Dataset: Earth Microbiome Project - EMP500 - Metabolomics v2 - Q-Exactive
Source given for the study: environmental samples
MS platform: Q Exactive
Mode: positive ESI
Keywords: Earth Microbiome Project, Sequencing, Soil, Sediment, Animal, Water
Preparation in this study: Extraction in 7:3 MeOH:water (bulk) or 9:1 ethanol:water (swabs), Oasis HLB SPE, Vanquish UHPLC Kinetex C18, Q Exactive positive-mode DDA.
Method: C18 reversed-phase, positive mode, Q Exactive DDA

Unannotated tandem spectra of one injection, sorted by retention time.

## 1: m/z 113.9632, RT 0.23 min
{"data": {"89.0168": 100.00,"72.9373": 18.85,"80.0116": 18.20,"90.9476": 15.76,"90.0154": 11.44,"101.0230": 11.38,"109.0049": 8.47,"108.9799": 6.51,"100.0243": 5.74,"98.0219": 5.27,"108.9582": 4.94,"72.0810": 4.62,"102.0217": 4.57,"78.0070": 3.93,"97.0759": 3.18,"77.0084": 3.11,"113.9634": 3.03,"81.0103": 2.58,"92.0176": 2.49,"58.9981": 2.37,"90.9944": 2.37,"71.0064": 2.06}}

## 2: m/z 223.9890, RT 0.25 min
{"data": {"200.9228": 100.00,"218.9339": 96.88,"128.0191": 86.43,"146.0296": 19.82,"218.9837": 16.97,"105.0031": 9.69,"110.0086": 7.73,"100.0246": 7.70,"165.9201": 7.54,"182.9133": 7.00,"130.0166": 6.73,"182.9562": 5.27,"148.0270": 4.10,"92.0184": 3.96,"85.1040": 3.84,"102.0223": 3.81,"94.9181": 3.41,"82.0539": 3.17}}

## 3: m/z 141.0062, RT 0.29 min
{"data": {"75.0999": 100.00,"117.9903": 78.67,"136.0009": 59.60,"80.9479": 36.36,"58.9537": 34.95,"82.9449": 34.84,"74.0966": 27.89,"99.9797": 8.99,"115.0922": 8.19,"100.0242": 7.95,"118.0103": 5.18,"118.0345": 3.60,"77.0085": 2.73,"76.9639": 2.59,"114.0887": 2.52,"141.0067": 2.18}}

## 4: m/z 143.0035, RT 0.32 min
{"data": {"119.9875": 100.00,"137.9980": 87.01,"60.9509": 41.94,"82.9450": 27.12,"97.0759": 10.88,"101.9769": 9.05,"143.0035": 3.86,"129.0201": 3.41,"78.9610": 2.92,"102.0218": 2.83,"101.0250": 2.65,"106.0041": 2.51,"96.9716": 2.27}}

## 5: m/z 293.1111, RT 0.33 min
{"data": {"80.9479": 100.00,"293.1109": 98.14,"249.1212": 41.09,"194.0426": 37.23,"82.9449": 23.21,"212.0531": 5.29,"74.0966": 4.96,"176.0315": 4.00}}

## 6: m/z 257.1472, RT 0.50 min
{"data": {"140.0680": 100.00,"194.0426": 16.77,"176.0321": 16.21,"257.1467": 5.14,"74.0966": 4.69}}

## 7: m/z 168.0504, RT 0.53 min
{"data": {"158.0660": 100.00,"137.0595": 15.44,"120.0806": 7.65,"122.0875": 5.74,"140.0551": 4.06,"128.0542": 3.93}}

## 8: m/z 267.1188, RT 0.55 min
{"data": {"186.0608": 100.00,"158.0660": 19.79,"267.1185": 15.34,"204.0713": 12.78,"176.0765": 9.45,"168.0502": 6.92,"209.0767": 3.83}}

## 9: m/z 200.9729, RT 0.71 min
{"data": {"120.0568": 100.00,"200.9728": 49.98,"86.0964": 12.70,"173.1282": 4.11,"91.0542": 3.08,"156.1017": 2.37,"72.0810": 2.01}}

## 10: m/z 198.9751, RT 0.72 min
{"data": {"120.0568": 100.00,"198.9750": 53.52,"86.0964": 13.82,"91.0539": 3.09,"139.0388": 2.67,"72.0810": 2.64}}

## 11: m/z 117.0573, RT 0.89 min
{"data": {"71.0687": 100.00,"70.0653": 26.42,"117.0574": 9.42,"97.0076": 7.29,"57.0339": 4.42,"57.9352": 4.19,"75.9356": 3.21,"55.0547": 2.20,"115.0539": 2.10}}

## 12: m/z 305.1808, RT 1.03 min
{"data": {"205.0919": 100.00,"187.0813": 85.89,"131.0188": 46.53,"105.0032": 13.70,"149.0295": 12.62,"169.0708": 6.61,"228.1077": 5.64,"113.0083": 5.00,"123.0137": 3.87,"177.0973": 3.38,"86.0964": 3.18,"86.9926": 3.13,"83.0856": 2.94,"129.1021": 2.08}}

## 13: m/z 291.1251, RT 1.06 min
{"data": {"259.1152": 100.00,"116.9632": 81.59,"134.9738": 77.15,"191.0364": 64.40,"173.0260": 22.02,"130.9788": 12.65,"160.9895": 11.58,"148.9896": 8.78,"217.0519": 5.49,"72.9375": 4.59,"235.0620": 4.17,"83.0857": 4.08,"88.9683": 4.04,"90.9478": 3.94,"273.0941": 3.91,"86.0964": 3.81,"167.0520": 3.75,"231.0679": 3.47,"157.9897": 3.12,"84.0809": 2.56,"199.0406": 2.22,"129.1016": 2.13}}

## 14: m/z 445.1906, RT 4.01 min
{"data": {"427.1805": 100.00,"445.1862": 51.90,"391.2047": 16.85,"389.2078": 15.10,"409.2184": 12.66,"136.1122": 9.85,"105.0697": 9.20,"72.0810": 8.92,"140.1432": 8.18,"309.2402": 7.54,"137.1155": 7.32,"86.0964": 7.03,"137.0457": 6.37,"158.1048": 6.20,"157.1010": 5.95,"91.0540": 5.80,"81.0700": 5.68,"119.0855": 5.00,"93.0700": 4.91,"265.1619": 4.71,"353.2288": 4.50,"264.1603": 4.06}}

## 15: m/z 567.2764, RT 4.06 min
{"data": {"567.2773": 100.00,"331.1004": 13.93,"429.1746": 13.92,"86.0965": 13.44,"185.0415": 9.47,"133.0859": 8.54,"99.0442": 8.40,"337.0309": 7.91,"72.0812": 6.17,"279.9809": 6.14,"386.3027": 5.73,"70.0656": 5.72,"203.7993": 5.38,"84.0808": 5.05,"73.0282": 5.01}}

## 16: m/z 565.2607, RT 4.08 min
{"data": {"565.2588": 100.00,"185.0418": 15.44,"275.0738": 11.80,"331.1005": 11.28,"99.0439": 10.27,"89.0600": 9.66,"86.0965": 9.61,"201.0364": 9.15,"285.1907": 6.39,"70.0651": 6.13,"88.0685": 4.89,"110.0708": 4.82,"179.0923": 4.79,"54.8978": 4.06}}

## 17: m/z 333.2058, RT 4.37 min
{"data": {"333.2035": 100.00,"105.0698": 61.47,"315.1947": 60.30,"189.1270": 58.59,"177.1272": 44.04,"81.0700": 42.92,"297.1852": 42.90,"93.0698": 42.65,"91.0541": 35.21,"109.0647": 34.38,"131.0854": 34.13,"107.0490": 33.15,"79.0545": 32.20,"119.0854": 31.93,"99.0804": 30.42,"71.0858": 29.64,"161.1324": 27.25,"171.1165": 27.08,"107.0854": 26.64,"151.1117": 26.59,"95.0855": 26.20,"145.1014": 25.66}}

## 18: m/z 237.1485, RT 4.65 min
{"data": {"219.1377": 100.00,"201.1271": 88.62,"173.1323": 54.30,"237.1459": 53.32,"135.0802": 45.00,"183.1166": 43.12,"159.1167": 33.28,"123.0802": 25.44,"131.0853": 21.35,"191.1427": 18.15,"81.0699": 14.49,"145.1010": 13.92,"177.1272": 13.92,"117.0696": 12.83,"93.0698": 12.24,"95.0854": 12.12,"105.0698": 10.99,"141.0697": 10.98,"157.1011": 10.65,"97.0647": 10.57,"155.0853": 10.41,"109.0647": 10.33}}

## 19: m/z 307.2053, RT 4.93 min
{"data": {"307.2035": 100.00,"93.0698": 28.30,"141.0545": 27.93,"137.0596": 27.34,"289.1974": 27.20,"81.0700": 25.46,"139.0751": 25.32,"107.0854": 24.43,"133.1010": 21.19,"279.1931": 21.06,"167.0700": 20.69,"67.0545": 19.21,"119.0853": 18.71,"91.0543": 18.42,"105.0697": 17.69,"135.0801": 16.71,"69.0702": 16.35,"111.0440": 16.20,"79.0543": 15.84,"177.0910": 15.10,"145.1010": 15.04,"165.0911": 14.12}}

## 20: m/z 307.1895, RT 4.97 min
{"data": {"307.1924": 100.00,"137.0598": 45.21,"139.0750": 43.31,"141.0542": 42.65,"81.0698": 40.94,"279.1937": 40.45,"167.0707": 32.10,"93.0699": 32.08,"119.0853": 31.45,"95.0854": 29.74,"145.1007": 29.66,"133.1009": 27.12,"105.0699": 26.51,"107.0853": 26.51,"263.2014": 25.68,"121.1007": 25.39,"69.0701": 24.93,"131.0856": 22.94,"165.0908": 21.91,"91.0542": 20.98,"135.0802": 20.47,"137.0960": 20.02}}

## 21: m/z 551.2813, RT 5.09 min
{"data": {"551.2804": 100.00,"99.0439": 11.74,"104.1070": 10.57,"89.0597": 9.97,"101.0599": 4.59,"337.1801": 4.43,"133.0853": 4.25,"350.9507": 4.23,"223.7986": 3.90,"226.7743": 3.78,"199.8681": 3.68,"82.9882": 3.53,"199.8902": 3.26}}

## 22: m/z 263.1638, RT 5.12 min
{"data": {"245.1533": 100.00,"263.1602": 85.35,"227.1426": 53.08,"161.0959": 42.82,"209.1319": 36.77,"199.1478": 33.03,"217.1585": 28.81,"185.1324": 28.37,"135.0802": 28.12,"93.0698": 24.84,"119.0853": 24.45,"147.0803": 23.56,"149.0959": 22.38,"143.0855": 22.06,"131.0854": 21.91,"133.1010": 19.89,"91.0541": 19.74,"81.0699": 18.84,"105.0698": 16.52,"107.0853": 16.22,"117.0697": 15.31,"79.0544": 14.44}}

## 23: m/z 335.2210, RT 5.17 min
{"data": {"335.2174": 100.00,"121.0646": 64.01,"93.0697": 36.38,"299.1995": 32.62,"81.0699": 31.03,"119.0851": 30.35,"107.0489": 29.44,"317.2097": 27.98,"161.0960": 26.20,"69.0701": 25.39,"79.0545": 22.91,"91.0540": 22.53,"67.0546": 22.44,"105.0698": 21.53,"95.0853": 19.35,"149.0595": 18.92,"135.0803": 17.87,"95.0489": 17.50,"117.0696": 16.53,"107.0853": 16.11,"131.0852": 15.73,"179.1065": 15.21}}

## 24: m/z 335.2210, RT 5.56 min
{"data": {"81.0699": 100.00,"299.2003": 88.38,"335.2187": 69.97,"95.0854": 66.36,"93.0698": 60.89,"79.0543": 58.64,"137.0598": 56.01,"109.0646": 53.12,"67.0545": 51.86,"119.0854": 46.48,"233.1532": 45.41,"91.0542": 45.34,"105.0697": 43.65,"317.2104": 38.89,"107.0854": 38.75,"121.1012": 37.40,"131.0857": 35.99,"99.0803": 35.72,"117.0697": 35.55,"143.0856": 35.25,"133.1009": 34.08,"147.1165": 33.03}}

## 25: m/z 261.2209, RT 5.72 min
{"data": {"261.2194": 100.00,"243.2109": 55.22,"93.0699": 30.27,"145.1011": 25.81,"81.0699": 24.60,"121.1010": 24.01,"107.0853": 22.91,"131.0854": 22.29,"163.1484": 20.91,"133.1010": 20.83,"95.0855": 20.35,"173.1331": 20.15,"119.0854": 20.10,"135.1168": 18.87,"67.0546": 17.54,"105.0698": 17.04,"159.1171": 17.02,"91.0543": 15.62,"187.1485": 15.28,"109.1011": 15.00,"147.1171": 14.86,"79.0543": 13.26}}

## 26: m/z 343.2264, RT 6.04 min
{"data": {"343.2237": 100.00,"93.0698": 71.68,"325.2155": 60.94,"91.0540": 54.59,"105.0698": 52.88,"81.0700": 52.10,"119.0854": 52.10,"131.0855": 50.73,"95.0854": 50.44,"145.1010": 50.15,"79.0543": 48.58,"67.0545": 46.26,"117.0698": 41.16,"107.0854": 39.99,"133.1007": 33.47,"129.0697": 32.47,"143.0850": 30.42,"147.1169": 30.03,"147.0804": 29.71,"171.1165": 27.12,"189.1273": 26.54,"135.0804": 25.90}}

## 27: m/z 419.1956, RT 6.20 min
{"data": {"383.2189": 100.00,"419.1955": 29.35,"219.0991": 28.32,"205.0833": 14.48,"365.2085": 6.04,"82.9449": 2.69,"318.1808": 2.29}}

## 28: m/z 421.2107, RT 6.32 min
{"data": {"341.2658": 100.00,"385.2339": 44.24,"421.2086": 12.34,"221.1145": 8.81,"156.0324": 6.92,"207.0993": 4.67,"333.1664": 2.99,"193.8873": 2.75,"91.0539": 2.74,"119.0855": 2.69,"135.1168": 2.51,"183.1940": 2.41,"100.0085": 2.21,"126.1133": 2.19}}

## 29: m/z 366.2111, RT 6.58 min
{"data": {"366.2104": 100.00,"348.2612": 39.71,"348.1991": 6.69,"62.9820": 5.93,"173.0546": 4.41,"306.2496": 3.05,"174.0583": 2.35,"57.0703": 2.20,"320.2662": 1.73,"330.2506": 1.68,"77.9690": 1.41,"116.9918": 1.35,"81.0699": 1.17,"85.0648": 1.14,"95.0856": 1.14,"325.2019": 1.13,"264.2030": 1.08,"343.2118": 1.06,"107.0853": 1.01,"165.0915": 0.99,"69.0697": 0.91,"172.0463": 0.83}}

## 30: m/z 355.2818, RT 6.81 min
{"data": {"355.2815": 100.00,"81.0700": 12.10,"95.0855": 11.18,"105.0700": 9.39,"97.1009": 7.07,"69.0701": 6.59,"109.1010": 6.41,"150.0684": 6.41,"121.0997": 6.37,"107.0856": 5.92,"71.0855": 5.72,"101.1037": 5.69,"67.0544": 5.64}}

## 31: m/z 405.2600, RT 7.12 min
{"data": {"405.2579": 100.00,"289.1780": 14.36,"325.2709": 12.26,"253.1407": 11.88,"387.2521": 11.30,"81.0702": 8.28,"373.2739": 6.38,"105.1162": 4.71}}

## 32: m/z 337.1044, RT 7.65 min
{"data": {"337.1038": 100.00,"64.9777": 61.13,"95.0852": 8.91,"307.9887": 8.50,"131.8461": 6.95}}

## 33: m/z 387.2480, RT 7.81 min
{"data": {"327.2267": 100.00,"104.9922": 54.39,"387.2476": 28.81}}

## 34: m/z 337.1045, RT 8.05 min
{"data": {"64.9778": 100.00,"337.1046": 84.77,"200.9516": 19.84,"63.0629": 5.83,"50.0651": 5.02}}

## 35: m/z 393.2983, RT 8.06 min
{"data": {"393.2998": 100.00,"375.2897": 26.37,"322.3210": 7.01}}

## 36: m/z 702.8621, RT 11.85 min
{"data": {"226.9512": 100.00,"158.9639": 56.84,"90.9765": 48.80,"362.9263": 8.05,"430.9105": 2.73,"294.9396": 2.15}}

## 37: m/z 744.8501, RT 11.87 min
{"data": {"200.9518": 100.00,"64.9777": 53.91,"336.9272": 19.56,"90.9762": 5.04,"157.0984": 4.46,"308.0906": 4.26,"213.8656": 4.11}}

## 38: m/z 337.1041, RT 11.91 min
{"data": {"64.9777": 100.00,"337.1046": 15.95,"200.9519": 15.88,"90.9767": 2.62}}

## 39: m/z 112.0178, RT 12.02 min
{"data": {"70.9420": 100.00,"88.9523": 65.72,"89.0019": 25.71,"106.9628": 19.42,"98.0071": 11.76}}

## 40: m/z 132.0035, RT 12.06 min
{"data": {"72.9373": 100.00,"90.9476": 68.46,"113.9635": 67.58,"122.0191": 61.38,"90.9032": 51.27,"62.9294": 50.00,"121.9660": 42.02,"88.0042": 41.63,"99.0031": 33.47,"108.9581": 20.50,"97.0091": 20.48,"89.0019": 16.87,"98.0070": 8.57,"108.9138": 7.01,"115.9637": 6.52,"73.0286": 6.34,"100.0243": 5.62,"126.9242": 4.69,"103.9555": 3.48,"117.9592": 2.49,"118.0348": 2.47,"86.0964": 2.34}}

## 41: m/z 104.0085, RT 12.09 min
{"data": {"97.0075": 100.00,"62.9294": 33.57,"78.9971": 14.25,"99.0032": 6.23,"60.9868": 5.47,"58.0655": 2.02}}

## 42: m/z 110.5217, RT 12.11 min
{"data": {"87.0040": 100.00,"88.0041": 14.66,"77.9988": 13.95,"96.0091": 8.48,"97.0094": 6.87,"90.9476": 4.22,"72.9373": 3.92,"69.9336": 2.70,"108.9582": 2.23}}
